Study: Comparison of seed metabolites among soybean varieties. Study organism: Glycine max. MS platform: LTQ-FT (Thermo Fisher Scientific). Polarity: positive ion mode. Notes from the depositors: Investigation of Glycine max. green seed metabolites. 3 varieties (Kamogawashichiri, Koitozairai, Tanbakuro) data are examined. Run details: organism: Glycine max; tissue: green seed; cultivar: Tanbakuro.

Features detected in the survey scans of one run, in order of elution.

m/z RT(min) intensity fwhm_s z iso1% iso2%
376.032 3.47 9.8e2 126 - - -
609.268 3.56 1.2e3 33 1 34 -
611.287 3.56 7.8e2 128 - - -
249.206 3.66 1.0e3 33 - - -
236.184 3.66 9.2e2 18 - - -
405.197 3.71 8.3e2 102 - - -
381.036 3.76 9.4e2 71 - - -
609.266 4.01 1.2e3 161 - - -
1119.776 4.01 9.3e2 66 1 40 -
1102.617 4.06 8.8e2 141 - - -
608.272 4.11 8.1e2 45 - - -
380.022 4.16 7.6e2 155 - - -
551.854 4.31 2.0e3 126 - - -
249.206 4.31 1.4e3 59 - - -
379.039 4.37 1.7e3 123 - - -
304.641 4.37 8.3e2 123 - - -
235.184 4.42 1.1e3 51 - - -
378.016 4.47 1.2e3 36 - - -
266.232 4.57 8.0e2 21 - - -
236.184 4.62 1.3e3 12 - - -
265.015 4.81 5.3e3 7 - - -
547.936 4.81 2.3e3 12 - - -
563.333 4.85 2.2e3 9 - - -
241.999 4.92 4.1e3 20 - - -
265.018 4.96 4.0e3 18 - - -
267.013 4.96 3.1e3 16 - - -
265.009 4.96 2.3e3 20 - - -
423.955 5.02 5.2e3 16 - - -
265.006 5.02 3.5e3 18 - - -
265.021 5.02 3.2e3 18 - - -
192.057 5.02 2.9e3 16 - - -
192.059 5.05 2.6e3 23 - - -
265.011 5.08 4.4e3 18 - - -
169.046 5.08 2.5e3 16 - - -
376.029 5.08 2.2e3 16 - - -
562.315 5.08 2.1e3 23 - - -
391.285 5.28 3.6e3 14 - - -
1101.617 5.28 1.8e3 11 - - -
1101.783 5.28 1.6e3 11 - - -
376.044 5.28 8.0e2 14 - - -
235.181 5.38 4.5e3 19 - - -
1139.789 5.43 1.6e3 13 - - -
429.240 5.47 2.6e3 10 - - -
287.162 5.55 3.2e3 17 - - -
1140.565 5.59 2.2e3 26 - - -
168.930 5.63 2.9e3 11 - - -
376.807 5.66 4.9e3 11 - - -
292.845 5.66 4.4e3 11 - - -
290.842 5.66 2.8e3 13 - - -
206.883 5.66 2.2e3 11 - - -
282.102 6.14 3.6e3 6 - - -
506.209 6.17 4.1e3 11 - - -
324.105 6.21 3.4e3 9 - - -
681.231 6.24 3.7e3 9 - - -
519.198 6.29 4.4e3 9 - - -
490.187 6.29 4.3e3 14 - - -
519.160 6.29 4.2e3 9 - - -
490.144 6.29 3.7e3 11 - - -
490.195 6.29 3.3e3 16 - - -
490.166 6.29 2.6e3 11 - - -
625.277 6.29 2.5e3 16 - - -
1101.617 6.29 1.5e3 13 - - -
475.178 6.32 4.1e3 9 - - -
519.151 6.32 2.4e3 9 - - -
519.142 6.32 2.2e3 14 - - -
606.188 6.32 2.0e3 24 - - -
1065.312 6.36 3.7e3 29 - - -
1118.726 6.36 2.9e3 11 - - -
723.218 6.36 2.1e3 13 - - -
608.240 6.40 5.1e3 8 - - -
432.159 6.40 5.0e3 15 - - -
432.179 6.40 4.1e3 20 - - -
447.190 6.40 3.4e3 11 - - -
223.092 6.40 2.9e3 13 - - -
702.285 6.40 2.4e3 32 - - -
223.090 6.40 2.3e3 15 - - -
522.211 6.40 1.7e3 22 - - -
685.240 6.43 5.5e3 22 1 49 -
343.124 6.43 4.4e3 13 - - -
414.162 6.43 4.1e3 10 - - -
432.185 6.43 3.7e3 17 - - -
360.155 6.43 3.3e3 37 - - -
505.175 6.43 2.8e3 6 - - -
432.152 6.43 1.9e3 31 - - -
381.060 6.43 1.8e3 11 - - -
446.209 6.43 1.6e3 10 - - -
343.129 6.43 1.3e3 8 - - -
325.105 6.47 4.9e3 10 - - -
325.117 6.47 4.8e3 15 - - -
667.230 6.47 4.7e3 15 - - -
1027.357 6.47 4.2e3 15 1 58 -
325.099 6.47 3.4e3 10 - - -
360.141 6.47 3.2e3 32 - - -
325.120 6.47 3.0e3 13 - - -
325.102 6.47 2.9e3 13 - - -
523.186 6.47 2.4e3 17 - - -
190.537 6.47 1.5e3 22 - - -
264.074 6.50 3.5e3 11 - - -
264.067 6.50 3.1e3 11 - - -
1369.477 6.50 2.3e3 8 - - -
649.189 6.50 1.8e3 8 - - -
503.209 6.53 3.1e3 11 - - -
264.077 6.53 2.2e3 11 - - -
162.076 6.57 2.7e3 9 - - -
235.177 6.57 1.2e3 34 - - -
252.092 6.61 4.3e3 9 - - -
490.212 6.61 3.5e3 7 - - -
846.336 6.61 3.2e3 11 - - -
1008.362 6.61 3.0e3 9 - - -
252.094 6.61 2.8e3 9 - - -
1188.485 6.61 2.4e3 12 - - -
380.032 6.65 3.3e3 23 - - -
360.160 6.65 2.6e3 38 - - -
609.307 6.65 2.0e3 12 - - -
378.025 6.65 1.6e3 36 - - -
522.203 6.69 5.1e3 12 - - -
543.132 6.69 3.1e3 12 - - -
476.164 6.69 1.9e3 19 - - -
702.251 6.69 1.4e3 22 - - -
360.165 6.69 1.1e3 12 - - -
1044.383 6.73 3.7e3 19 1 79 -
702.233 6.73 2.6e3 17 - - -
832.294 6.73 2.6e3 17 - - -
1103.706 6.73 2.3e3 34 - - -
360.132 6.73 2.1e3 29 - - -
723.160 6.73 1.8e3 31 - - -
360.144 6.73 1.8e3 27 - - -
379.039 6.73 1.7e3 12 - - -
1102.783 6.73 1.4e3 18 - - -
376.045 6.73 1.2e3 19 - - -
1118.725 6.77 3.7e3 14 1 62 -
391.284 6.77 1.9e3 27 - - -
1139.703 6.77 1.4e3 14 - - -
314.109 6.77 1.3e3 12 - - -
378.044 6.77 1.2e3 19 - - -
702.217 6.77 9.9e2 14 - - -
609.267 6.81 1.2e3 17 - - -
235.181 6.91 4.3e3 21 - - -
321.103 6.94 4.6e3 7 - - -
366.285 6.94 3.0e3 12 - - -
322.091 6.94 2.4e3 10 - - -
378.025 6.94 2.0e3 28 - - -
1102.577 6.94 1.7e3 16 - - -
161.051 7.00 2.5e3 7 - - -
702.267 7.05 3.5e3 53 - - -
230.990 7.09 4.1e3 7 - - -
381.069 7.09 1.4e3 36 - - -
304.154 7.12 2.8e3 16 - - -
304.143 7.12 1.8e3 9 - - -
360.141 7.12 1.8e3 64 - - -
402.078 7.12 1.1e3 11 - - -
380.038 7.12 9.3e2 16 - - -
304.157 7.16 1.8e3 18 - - -
310.114 7.16 1.4e3 13 - - -
304.634 7.16 8.5e2 16 - - -
552.178 7.19 4.4e3 25 - - -
210.061 7.19 4.0e3 9 - - -
423.017 7.19 3.9e3 18 - - -
304.144 7.19 2.3e3 13 - - -
906.932 7.19 2.2e3 28 - - -
599.059 7.19 1.9e3 18 - - -
1102.749 7.19 1.8e3 50 - - -
1102.786 7.19 1.1e3 134 - - -
361.154 7.19 1.1e3 29 - - -
402.088 7.23 3.7e3 16 - - -
150.058 7.23 1.3e3 11 - - -
1101.576 7.23 1.0e3 92 - - -
573.081 7.23 8.2e2 23 - - -
210.062 7.27 3.8e3 12 - - -
230.992 7.27 1.6e3 29 - - -
407.031 7.27 9.1e2 14 - - -
230.994 7.27 8.6e2 11 - - -
150.058 7.31 3.3e3 14 - - -
906.430 7.31 2.6e3 23 1 64 -
378.045 7.31 1.7e3 43 - - -
1101.615 7.31 1.6e3 28 - - -
432.158 7.31 8.4e2 48 - - -
230.986 7.31 7.5e2 26 - - -
380.032 7.35 4.0e3 27 - - -
573.107 7.35 2.9e3 30 - - -
398.257 7.35 1.9e3 9 - - -
381.090 7.35 1.5e3 33 - - -
342.094 7.35 1.2e3 16 - - -
380.021 7.35 7.4e2 27 - - -
235.181 7.39 4.6e3 12 - - -
492.158 7.39 3.8e3 15 - - -
1250.750 7.39 3.5e3 12 1 70 -
540.336 7.39 2.0e3 9 - - -
378.016 7.39 1.7e3 25 - - -
235.173 7.39 7.8e2 104 - - -
150.058 7.42 2.5e3 15 - - -
381.085 7.42 1.7e3 50 - - -
723.198 7.42 1.7e3 41 - - -
376.019 7.42 1.6e3 33 - - -
475.178 7.42 1.2e3 20 - - -
610.299 7.42 8.3e2 34 - - -
609.267 7.51 1.3e3 155 - - -
235.184 7.51 8.6e2 71 - - -
432.172 7.55 3.0e3 40 - - -
476.162 7.55 7.2e2 33 - - -
